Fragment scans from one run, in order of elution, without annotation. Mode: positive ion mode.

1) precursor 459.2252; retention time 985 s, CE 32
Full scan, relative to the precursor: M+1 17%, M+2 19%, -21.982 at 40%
 ProductMz  Rel. Int.
   80.9477         75
  195.0655         32
  231.0128         43
  357.7686         29
  413.2169        100

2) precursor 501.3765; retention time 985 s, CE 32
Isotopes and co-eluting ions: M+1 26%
 ProductMz  Rel. Int.
   80.9486          3
  221.1048          1
  453.4938          1
  487.2964          1
  501.3775        100

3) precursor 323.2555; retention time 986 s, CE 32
 ProductMz  Rel. Int.
   72.9372         29
   84.9376         22
  190.8729         50
  206.8684         30
  208.8836        100
  218.8672         18
  224.8797         20
  290.9253         16
  308.9351         74
  323.2557         32

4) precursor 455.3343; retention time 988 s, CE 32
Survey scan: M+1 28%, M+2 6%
 ProductMz  Rel. Int.
   80.9483          2
  113.8415          1
  190.8723          1
  203.8817          2
  381.8214          1
  411.8669          1
  455.3347        100

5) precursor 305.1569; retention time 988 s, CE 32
 ProductMz  Rel. Int.
   67.9350         10
  201.8660         11
  202.8732         27
  203.8799          7
  218.8680         31
  219.8745         11
  220.8837         41
  234.8982          7
  290.9630         11
  305.1582        100

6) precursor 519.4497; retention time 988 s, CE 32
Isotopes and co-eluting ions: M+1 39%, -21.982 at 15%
 ProductMz  Rel. Int.
   80.9484          4
  287.7359          1
  299.0639          2
  424.7949          2
  463.1652          2
  476.2947          2
  519.4534        100

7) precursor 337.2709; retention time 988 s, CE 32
 ProductMz  Rel. Int.
  201.8656         18
  202.8734         62
  208.8837         19
  218.8676        100
  219.8723         21
  220.8835         68
  290.9634         63
  308.9013         18
  308.9774         53
  322.9213         17

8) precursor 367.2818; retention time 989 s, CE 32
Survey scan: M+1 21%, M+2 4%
 ProductMz  Rel. Int.
  367.2830        100

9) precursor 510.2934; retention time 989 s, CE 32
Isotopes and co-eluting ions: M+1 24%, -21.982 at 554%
 ProductMz  Rel. Int.
   62.9821          5
  124.9378         21
  167.9799         65
  182.9810          2
  185.9901          3
  226.0228          3
  449.2405        100
  450.2463          2
  467.2545          2
  510.2932         72

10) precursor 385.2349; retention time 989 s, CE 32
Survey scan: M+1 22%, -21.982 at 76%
 ProductMz  Rel. Int.
   72.9365          4
   80.9477         13
  149.0445         12
  163.0607         34
  167.0548         10
  181.0715         55
  266.9825          5
  287.1293          7
  299.0627         24
  385.2317        100

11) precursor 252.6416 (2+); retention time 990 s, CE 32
 ProductMz  Rel. Int.
   87.0804         23
   98.9842         42
   99.0802         15
  141.0541         34
  175.0063         18
  195.9127         15
  197.1172        100
  210.8827         18
  220.0151         17
  461.2320         25

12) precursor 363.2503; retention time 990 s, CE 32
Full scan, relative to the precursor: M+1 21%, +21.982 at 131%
 ProductMz  Rel. Int.
   57.0702         32
   80.9480         59
  149.0237        100
  216.8750         50
  218.8748         34
  251.1243         42
  334.9344         43

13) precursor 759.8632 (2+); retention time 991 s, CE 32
 ProductMz  Rel. Int.
  184.0737         27
  405.8704         12
  435.9201         10
  439.9152         34
  453.9320          9
  598.8911        100
  599.8920         34
  600.8921         12
  757.8666         19
  920.8412         11

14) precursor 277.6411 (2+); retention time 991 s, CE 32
 ProductMz  Rel. Int.
   72.9372         40
   80.9471         13
  190.8744         20
  191.8789         18
  206.8690         24
  207.8749         14
  208.8840         72
  209.8867         18
  235.1690        100
  236.1732         16

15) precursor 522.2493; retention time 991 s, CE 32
 ProductMz  Rel. Int.
   80.9486         40
  184.0749         39
  195.0026         31
  210.9268         27
  212.0231         27
  228.9396         77
  522.2515        100

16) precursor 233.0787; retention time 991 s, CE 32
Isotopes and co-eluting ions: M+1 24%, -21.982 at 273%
 ProductMz  Rel. Int.
  106.9594        100
  124.9703         61
  144.0753         43
  144.1015         36
  173.0491         64
  185.9846         34
  189.0124         39
  201.0116         35
  201.0466         30
  219.0294         82

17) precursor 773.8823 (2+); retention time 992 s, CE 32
 ProductMz  Rel. Int.
  439.9155         44
  453.9250         17
  584.9096         23
  596.8931         24
  598.8912        100
  599.8987         31
  612.8910         21
  757.8710         42
  758.8546         18
  916.8579         31

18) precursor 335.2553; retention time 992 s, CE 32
 ProductMz  Rel. Int.
   50.9769          4
   80.9473         15
   91.0540         10
  200.8781          7
  216.8727          8
  279.0626          7
  289.1289          6
  302.7665          6
  303.1412         26
  335.2581        100

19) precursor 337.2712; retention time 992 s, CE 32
 ProductMz  Rel. Int.
  201.8668         14
  202.8732         54
  218.8671         85
  219.8739         21
  220.8831         63
  242.9053         18
  258.8635         15
  290.9642         53
  308.9716         56
  337.2733        100

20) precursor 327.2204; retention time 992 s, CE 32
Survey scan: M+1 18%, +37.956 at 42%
 ProductMz  Rel. Int.
   56.9650          3
   71.9518          1
   80.9479          4
   82.9446          2
   98.9842         12
  174.9910          3
  295.1945         46
  313.2049        100

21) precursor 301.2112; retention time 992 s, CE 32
 ProductMz  Rel. Int.
   80.9476          1
  141.0911          1
  142.0943          1
  184.8908          1
  212.1346          1
  216.8930          1
  218.8673          1
  245.0788          1
  287.1169          1
  301.2113        100

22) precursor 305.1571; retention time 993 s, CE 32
 ProductMz  Rel. Int.
   67.9351         10
  201.8648         12
  202.8734         28
  203.8794          9
  218.8683         34
  219.8746         14
  220.8839         48
  234.9006          8
  290.9616         13
  305.1588        100

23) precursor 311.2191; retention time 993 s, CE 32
 ProductMz  Rel. Int.
   70.9580          6
   72.9372          6
   90.9483          3
  165.0358          3
  174.9906          4
  189.0041          5
  305.1202          4
  307.1351         21
  309.1511         37
  311.2222        100

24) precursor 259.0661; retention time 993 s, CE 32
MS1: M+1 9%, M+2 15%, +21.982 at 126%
 ProductMz  Rel. Int.
   80.9480         11
   82.9447         12
  167.0203          9
  185.0293         30
  197.0305         11
  215.0401         91
  218.8678         12
  219.8765          9
  227.0478         10
  245.0505        100

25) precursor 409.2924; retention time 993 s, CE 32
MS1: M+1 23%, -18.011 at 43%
 ProductMz  Rel. Int.
  158.9955         13
  170.9950         10
  173.0108         15
  174.9902         15
  189.0059         14
  313.1670         36
  331.1777         56
  345.1913          8
  349.1872         26
  409.2943        100

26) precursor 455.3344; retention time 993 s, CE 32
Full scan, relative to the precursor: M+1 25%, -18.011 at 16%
 ProductMz  Rel. Int.
   50.5895          3
   50.5954          1
  113.8438          1
  455.3340        100

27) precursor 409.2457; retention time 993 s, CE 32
 ProductMz  Rel. Int.
  158.9951         23
  170.9966         19
  173.0112         33
  174.9902         29
  177.0074         16
  189.0057         27
  313.1673         65
  331.1781        100
  345.1931         15
  349.1886         45

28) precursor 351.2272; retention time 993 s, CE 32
 ProductMz  Rel. Int.
   80.9481          5
  202.8735         24
  203.8768          4
  218.8683         23
  219.8737          6
  220.8839         24
  274.9786          6
  304.9418         27
  322.9554         37
  351.2263        100

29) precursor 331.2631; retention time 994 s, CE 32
 ProductMz  Rel. Int.
   81.0699         75
   93.0699         69
   95.0856        100
   98.9842         83
  107.0855         68
  109.1015         60
  121.1011         69
  133.1015         63
  299.2951         72
  313.2560         72

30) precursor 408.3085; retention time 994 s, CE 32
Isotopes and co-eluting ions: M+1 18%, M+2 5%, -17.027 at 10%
 ProductMz  Rel. Int.
   81.0186         97
   94.0264         45
  150.0886         18
  164.1047         19
  178.1197         24
  192.1371         13
  206.1522         16
  236.1618         34
  250.1776        100
  266.1721         18

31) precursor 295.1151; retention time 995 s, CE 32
 ProductMz  Rel. Int.
   80.9471          5
   90.9760          7
  190.8710          5
  208.8809          4
  236.8760          5
  249.1644          5
  263.0860          8
  268.9036          4
  281.1191          7
  295.1115        100

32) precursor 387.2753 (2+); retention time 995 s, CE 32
 ProductMz  Rel. Int.
   57.0702         56
   71.0857         48
   85.1013         34
   95.0858         47
  208.9946         36
  241.0217        100
  242.0213         32
  254.1447         78
  433.2457         46
  434.2440         38

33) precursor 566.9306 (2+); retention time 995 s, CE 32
 ProductMz  Rel. Int.
   95.0857         34
  241.0219         62
  242.0203         34
  254.1449         79
  254.6447         42
  387.2756        100
  387.7754         81
  388.2745         51
  433.2456         33
  434.2449         35

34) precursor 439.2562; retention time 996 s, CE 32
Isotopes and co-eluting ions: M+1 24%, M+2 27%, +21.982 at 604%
 ProductMz  Rel. Int.
   57.0700          2
   64.9618          2
   80.9479        100
  184.0744          2
  202.0481          2
  211.7840          2
  220.8838          2
  297.8129          2

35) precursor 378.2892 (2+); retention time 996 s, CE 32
 ProductMz  Rel. Int.
  112.0282        100
  131.0018         13
  223.0489         20
  245.1590         67
  245.6606         11
  323.2251         13
  332.1754         20
  341.2356         12
  350.1803         13
  378.2877         95

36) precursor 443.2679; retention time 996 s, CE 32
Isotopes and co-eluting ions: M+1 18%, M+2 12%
 ProductMz  Rel. Int.
   80.9474          3
  112.9911          3
  323.2260         69
  323.3139          3
  337.2027          3
  341.2365        100
  355.2599          9
  359.2468          7
  397.1496          3
  397.2610         17

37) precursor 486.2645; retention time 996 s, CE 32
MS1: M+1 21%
 ProductMz  Rel. Int.
   51.9404         32
   80.9473         39
  186.9472         47
  187.9461         48
  187.9799         34
  205.9880         92
  313.9550         71
  426.2403         62
  444.2505        100
  462.2654         50

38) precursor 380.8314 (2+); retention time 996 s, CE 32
 ProductMz  Rel. Int.
   60.4753         85
   74.0545         76
  135.8938         88
  302.7513         88
  316.2331         79
  418.3580        100

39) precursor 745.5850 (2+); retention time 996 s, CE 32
 ProductMz  Rel. Int.
  137.7186         65
  312.4559         77
  314.0887         76
  361.7258         68
  841.8165         87
  884.6076        100

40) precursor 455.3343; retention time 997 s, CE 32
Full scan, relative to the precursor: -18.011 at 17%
 ProductMz  Rel. Int.
   70.9827          3
   80.9480          7
   81.0111          3
  127.0928          3
  188.9442          9
  288.9552          3
  428.4629          3
  455.3343        100

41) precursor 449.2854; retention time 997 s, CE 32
 ProductMz  Rel. Int.
   80.9480          8
   90.9767         11
   90.9886          3
  134.9306          4
  164.9853          9
  182.9507        100
  371.2010          4
  417.2419          3
  436.2031          3

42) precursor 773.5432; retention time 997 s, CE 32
 ProductMz  Rel. Int.
   80.9481         85
  126.9627         43
  173.8645         52
  178.7878         43
  291.8055         77
  302.7924         66
  419.8475         49
  439.9068        100
  598.8920         99
  757.8713         52

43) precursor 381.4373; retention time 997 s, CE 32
 ProductMz  Rel. Int.
   51.0713        100
  109.6464         82
  162.2522         92

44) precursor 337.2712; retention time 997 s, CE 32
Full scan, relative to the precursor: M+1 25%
 ProductMz  Rel. Int.
  201.8668          5
  202.8735         18
  203.8803          5
  218.8672         25
  219.8743          6
  220.8845         18
  258.8650          5
  290.9642         15
  308.9777         13
  337.2726        100

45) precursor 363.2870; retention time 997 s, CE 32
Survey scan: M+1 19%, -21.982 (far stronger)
 ProductMz  Rel. Int.
  140.9850          4
  157.0148          3
  170.9955          4
  174.9893          3
  185.0111          4
  189.0045         10
  225.0416          7
  265.0729          3
  334.9383          4
  363.2861        100

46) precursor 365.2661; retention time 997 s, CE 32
 ProductMz  Rel. Int.
   80.9483         14
  191.0039         11
  202.8724         30
  218.8679         59
  219.8688         12
  220.8827         24
  227.0392         11
  318.9203         20
  336.9314        100
  337.9349         16

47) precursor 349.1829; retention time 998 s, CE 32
 ProductMz  Rel. Int.
   80.9477          2
  139.0156          1
  187.1830          1
  200.8787          2
  216.8721          2
  218.8883          4
  272.9828          9
  302.9434          3
  320.9560          3
  349.1830        100

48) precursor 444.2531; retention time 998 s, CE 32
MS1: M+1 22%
 ProductMz  Rel. Int.
   80.9478        100
   82.9445         34
  102.8667         24
  124.9090         24
  185.9740         28
  295.0750         27
  346.1407         26
  415.9631         27

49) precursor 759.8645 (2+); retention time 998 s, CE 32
 ProductMz  Rel. Int.
  184.0733         26
  405.8743         12
  435.9197         11
  439.9149         35
  596.8995         17
  598.8912        100
  599.8918         34
  600.8846         10
  757.8683         22
  920.8289         12

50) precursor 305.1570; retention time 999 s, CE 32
 ProductMz  Rel. Int.
   67.9351          8
  201.8657          8
  202.8737         24
  203.8803          7
  218.8683         28
  219.8748         10
  220.8842         36
  234.9005          7
  290.9631         10
  305.1584        100

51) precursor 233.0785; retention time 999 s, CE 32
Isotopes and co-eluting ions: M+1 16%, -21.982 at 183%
 ProductMz  Rel. Int.
   57.0694         32
   81.0137         28
   99.0675         26
  106.9594        100
  116.9851         40
  124.9702         84
  144.0752         38
  144.1015         44
  201.0114         70
  219.0275         93

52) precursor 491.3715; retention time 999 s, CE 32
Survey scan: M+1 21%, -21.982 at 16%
 ProductMz  Rel. Int.
   80.9477         35
   82.9443         28
  192.9793         35
  211.1310        100
  216.9487         29
  269.8857         25
  341.3022         32
  357.2099         40

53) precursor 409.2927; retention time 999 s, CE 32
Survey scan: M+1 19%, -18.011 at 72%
 ProductMz  Rel. Int.
   80.9478          4
  159.9396          2
  217.9889          2
  409.2936        100

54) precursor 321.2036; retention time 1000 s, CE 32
 ProductMz  Rel. Int.
  188.8782         37
  202.8745         30
  204.8741         61
  206.8889         72
  220.8707         47
  221.8799         28
  222.8820         98
  227.2619         29
  289.1809         52
  306.9419        100

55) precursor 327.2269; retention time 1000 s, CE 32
 ProductMz  Rel. Int.
   80.9471          6
   89.0591          5
   98.9845         52
  105.0337         27
  137.0235        100
  174.9924         14
  215.0231          3
  215.0702         75
  249.1452          7
  250.9969          2

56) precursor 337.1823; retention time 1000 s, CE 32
 ProductMz  Rel. Int.
  202.8732         19
  218.8680         30
  220.8840         21
  290.9634         17
  308.9782         17
  323.1659         10
  323.2450          9
  333.1510         13
  335.1670         53
  337.1811        100

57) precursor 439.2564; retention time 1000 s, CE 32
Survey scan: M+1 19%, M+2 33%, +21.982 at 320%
 ProductMz  Rel. Int.
   80.9479        100
  381.2986          1

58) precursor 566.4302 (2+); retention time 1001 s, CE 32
 ProductMz  Rel. Int.
   85.1012         25
   95.0855         43
  109.1013         27
  267.2680         31
  341.3040        100
  387.2751         45
  415.2354         26
  433.2459         41
  434.2450         25
  507.2830         28

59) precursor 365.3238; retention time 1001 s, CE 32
 ProductMz  Rel. Int.
   63.0420          1
   81.0523          1
   99.0629          8
  218.8682          1
  291.2861          2
  336.9323          2
  347.3122          1
  365.3238        100

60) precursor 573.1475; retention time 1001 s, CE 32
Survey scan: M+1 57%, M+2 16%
 ProductMz  Rel. Int.
  216.9118         12
  264.2689         18
  573.1456        100

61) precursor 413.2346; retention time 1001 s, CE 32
 ProductMz  Rel. Int.
  146.9741         54
  301.1411          9
  335.1668         16
  337.1830         28
  339.1985         53
  355.1953          6
  357.2088        100
  371.2238         16
  375.2188         13
  381.2956          7

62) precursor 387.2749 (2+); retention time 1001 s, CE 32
 ProductMz  Rel. Int.
   57.0702         77
   71.0857         77
   81.0698         40
   85.1013         51
   95.0858         72
  109.1011         37
  241.0216         51
  341.3056         64
  433.2455        100
  434.2461         50

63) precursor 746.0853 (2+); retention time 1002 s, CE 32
 ProductMz  Rel. Int.
  267.2687         32
  341.3039         95
  387.2752        100
  387.7763         49
  388.2737         23
  415.2357         24
  416.2344         22
  433.2456         38
  434.2465         23
  507.2830         25

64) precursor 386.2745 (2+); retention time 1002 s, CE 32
 ProductMz  Rel. Int.
   57.0703         44
   71.0857         41
   85.1012         26
   95.0856         37
  164.9846         41
  339.1987         46
  341.3056         33
  357.2098         44
  431.2465        100
  487.2719         24

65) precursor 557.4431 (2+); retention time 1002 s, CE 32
 ProductMz  Rel. Int.
  112.0281         11
  131.0019          8
  223.0491          6
  245.1586         18
  245.6598          3
  323.2259         12
  341.2301          8
  378.2892        100
  378.7906         31
  415.2734          5

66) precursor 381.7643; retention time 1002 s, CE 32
 ProductMz  Rel. Int.
   59.0698         60
   95.3176        100

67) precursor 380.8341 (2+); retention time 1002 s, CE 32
 ProductMz  Rel. Int.
   95.3172         82
   95.3304        100

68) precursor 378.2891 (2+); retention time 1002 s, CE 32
 ProductMz  Rel. Int.
   57.0702         11
   71.0855          9
  112.0283         22
  131.0017         14
  223.0487         14
  245.1584         35
  323.2258         19
  341.2329         21
  378.2874        100
  415.2727         11

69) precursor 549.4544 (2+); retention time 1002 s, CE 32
 ProductMz  Rel. Int.
   85.1017          6
   95.0858          8
  104.0395          8
  207.0723         19
  237.1700         21
  341.3064          8
  370.3003        100
  370.8021         42
  399.2956         60
  400.3002         14

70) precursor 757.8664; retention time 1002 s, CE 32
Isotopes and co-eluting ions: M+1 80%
 ProductMz  Rel. Int.
  184.0730         53
  299.0614         59
  342.1960         56
  343.1955         68
  360.2074         72
  361.2084         85
  417.2320        100
  435.2477         43
  439.9157         58
  598.8793         91

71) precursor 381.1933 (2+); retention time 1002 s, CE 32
 ProductMz  Rel. Int.
   95.3180        100
   95.3292         65
  159.4899         51
  180.1201         47
  295.3675         57
  302.7564         56
  413.8777         55
  473.0573         60
  638.2222         59

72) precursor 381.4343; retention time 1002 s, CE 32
 ProductMz  Rel. Int.
  113.9424        100
  164.8262         81

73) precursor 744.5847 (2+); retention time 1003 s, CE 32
 ProductMz  Rel. Int.
  267.2732         23
  308.2961         20
  339.1973         35
  341.3070        100
  357.2091         48
  386.2735         29
  413.2375         36
  431.2498         51
  598.8898         29
  753.5308         22

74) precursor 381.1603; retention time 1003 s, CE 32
 ProductMz  Rel. Int.
  260.2109         77
  302.7966        100

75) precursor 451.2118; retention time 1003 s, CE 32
 ProductMz  Rel. Int.
   57.0702          2
  164.9842          4
  166.9388          2
  166.9858          7
  182.9528          2
  184.9501        100
  185.9486          5
  202.9615          3
  341.3045         13
  451.2180          5

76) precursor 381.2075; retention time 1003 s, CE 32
 ProductMz  Rel. Int.
  381.2973        100

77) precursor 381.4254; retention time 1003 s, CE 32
 ProductMz  Rel. Int.
  110.7239        100

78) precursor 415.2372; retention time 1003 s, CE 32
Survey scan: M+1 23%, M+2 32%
 ProductMz  Rel. Int.
  149.9720         32
  171.9940         13
  190.0052         15
  338.1639         12
  340.1778         15
  342.1972         60
  360.2072        100
  368.2125         19
  378.2178         39
  386.2200         18

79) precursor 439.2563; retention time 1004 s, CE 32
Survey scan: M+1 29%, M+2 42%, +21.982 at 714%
 ProductMz  Rel. Int.
   80.9479        100
   82.9454          9
  184.0732          9

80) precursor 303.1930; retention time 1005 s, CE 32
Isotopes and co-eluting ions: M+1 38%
 ProductMz  Rel. Int.
   80.9480         40
  200.8801         54
  216.8751         55
  218.8922         73
  247.8585         25
  256.8435         22
  257.8427         34
  274.8529         37
  275.8538         43
  303.1917        100

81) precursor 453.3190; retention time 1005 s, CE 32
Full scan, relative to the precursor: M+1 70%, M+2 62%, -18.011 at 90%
 ProductMz  Rel. Int.
   78.8990         22
   80.9479         46
  140.9534         21
  185.9509         27
  186.9478        100
  293.9408         28

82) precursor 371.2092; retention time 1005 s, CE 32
 ProductMz  Rel. Int.
   73.0471         87
   91.0569         61
  202.8732         58
  285.0098         95
  304.9400         79
  310.9320         68
  322.9532        100
  339.1927         40
  355.0692         67
  357.2074         44

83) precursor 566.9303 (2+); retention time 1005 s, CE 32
 ProductMz  Rel. Int.
   80.9483         72
   86.2604         38
   95.0508         31
  172.3457         31
  215.9595         54
  216.9551         76
  271.9860        100
  272.9805         60
  701.2156         37
  999.2549         36

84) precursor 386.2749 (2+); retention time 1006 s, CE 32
 ProductMz  Rel. Int.
   80.9486        100
   82.9450         31
  134.1179         23
  280.0722         24
  297.1710         43
  394.0549         28
  478.0485         22
  541.5982         25
  602.4691         26
  762.1993         24

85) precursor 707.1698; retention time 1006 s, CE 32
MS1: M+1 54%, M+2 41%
 ProductMz  Rel. Int.
   80.9482          5
  184.0742          6
  302.7874          4
  478.7749          4
  707.1686        100

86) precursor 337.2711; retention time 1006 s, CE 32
 ProductMz  Rel. Int.
   80.9480         18
  201.8661         22
  202.8735         76
  218.8670        100
  219.8737         21
  220.8841         61
  234.8980         18
  242.9053         19
  290.9639         63
  308.9776         53

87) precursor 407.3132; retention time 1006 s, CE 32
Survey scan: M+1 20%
 ProductMz  Rel. Int.
   80.9479          2
  115.9622          1
  136.9732          5
  182.9774          3
  363.2862          2
  407.3141        100

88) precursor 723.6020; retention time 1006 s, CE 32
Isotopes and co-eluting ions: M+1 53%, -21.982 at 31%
 ProductMz  Rel. Int.
   80.9477         12
  723.6044        100

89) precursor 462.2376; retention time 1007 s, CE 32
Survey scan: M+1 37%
 ProductMz  Rel. Int.
   80.9483         26
  151.9891         31
  167.9838         52
  177.9672         25
  194.9798         26
  195.9779        100
  341.3016         55
  342.2022         37
  360.2051         33
  416.2337         46

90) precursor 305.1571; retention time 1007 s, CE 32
 ProductMz  Rel. Int.
   67.9350          8
  201.8656          8
  202.8733         20
  203.8796          7
  218.8683         26
  219.8751          9
  220.8839         31
  234.9008          6
  290.9619         10
  305.1580        100

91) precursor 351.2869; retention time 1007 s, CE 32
 ProductMz  Rel. Int.
   80.9478         24
  202.8733         74
  203.8770         18
  218.8682         78
  220.8839         71
  274.9793         22
  304.9415         72
  322.9550        100
  323.9560         17
  351.2914         66

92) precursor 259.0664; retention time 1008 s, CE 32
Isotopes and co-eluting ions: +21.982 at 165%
 ProductMz  Rel. Int.
   80.9482          9
   82.9451          8
  167.0206         10
  185.0292         34
  197.0302         14
  215.0401        100
  218.8705         10
  219.8757         11
  227.0469         10
  245.0508         99

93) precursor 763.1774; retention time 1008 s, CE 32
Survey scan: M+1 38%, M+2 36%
 ProductMz  Rel. Int.
   80.9490         15
  184.0756         64
  302.7830         15
  307.6973         15
  343.7288         14
  577.5240         21
  763.1691        100

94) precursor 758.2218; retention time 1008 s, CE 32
 ProductMz  Rel. Int.
   73.0467         38
  149.0447         28
  167.0559         28
  184.0736         28
  239.0931         25
  281.0510         25
  299.0609        100
  355.0677         26
  359.0291         39
  598.8846         24

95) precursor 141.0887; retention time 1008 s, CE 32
 ProductMz  Rel. Int.
   79.0133          4
   80.9454          5
   95.0082         19
  109.0236          4
  113.0189         60
  114.0909          4
  116.9662          6
  127.0151         20
  127.0348        100
  130.9815          6

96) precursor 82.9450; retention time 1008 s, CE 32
 ProductMz  Rel. Int.
   55.0546         36
   56.0498        100

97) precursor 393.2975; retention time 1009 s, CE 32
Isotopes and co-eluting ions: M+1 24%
 ProductMz  Rel. Int.
   80.9478          9
  149.0214          3
  224.8797          3
  275.2534          3
  393.3024        100

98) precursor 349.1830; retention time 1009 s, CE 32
 ProductMz  Rel. Int.
   80.9472          2
  139.0148          2
  194.1030          1
  200.8799          2
  216.8748          2
  218.8879          2
  272.9820          9
  302.9453          3
  320.9545          3
  349.1823        100

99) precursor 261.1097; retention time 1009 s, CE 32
 ProductMz  Rel. Int.
   67.9347         30
   82.9446         34
   84.9378         30
  202.8686         48
  217.0388         75
  218.8669         36
  219.8744         45
  220.8776        100
  247.0491         99

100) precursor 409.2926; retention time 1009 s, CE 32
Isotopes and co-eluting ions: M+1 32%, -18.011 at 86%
 ProductMz  Rel. Int.
   60.2683          1
   75.9910          1
   80.9480          4
   93.4670          1
  113.2969          1
  409.2961        100

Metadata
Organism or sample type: Homo sapiens
Instrument: Thermo Q Exactive HF-X Orbitrap
Study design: Pilot study testing the feasibility of untargeted metabolomics on human seminal plasma from a cohort on environmental effects on sperm and development. Samples are grouped by semen quality and live birth outcome, alongside NIST plasma reference material and pooled QC samples.
Sample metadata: material: seminal plasma; birth outcome: Live birth; clinical group: normal semen quality; chromatography: Reversed phase; Acquity UPLC HSS T3 C18 (100 x 2.1mm, 1.8um)
Title: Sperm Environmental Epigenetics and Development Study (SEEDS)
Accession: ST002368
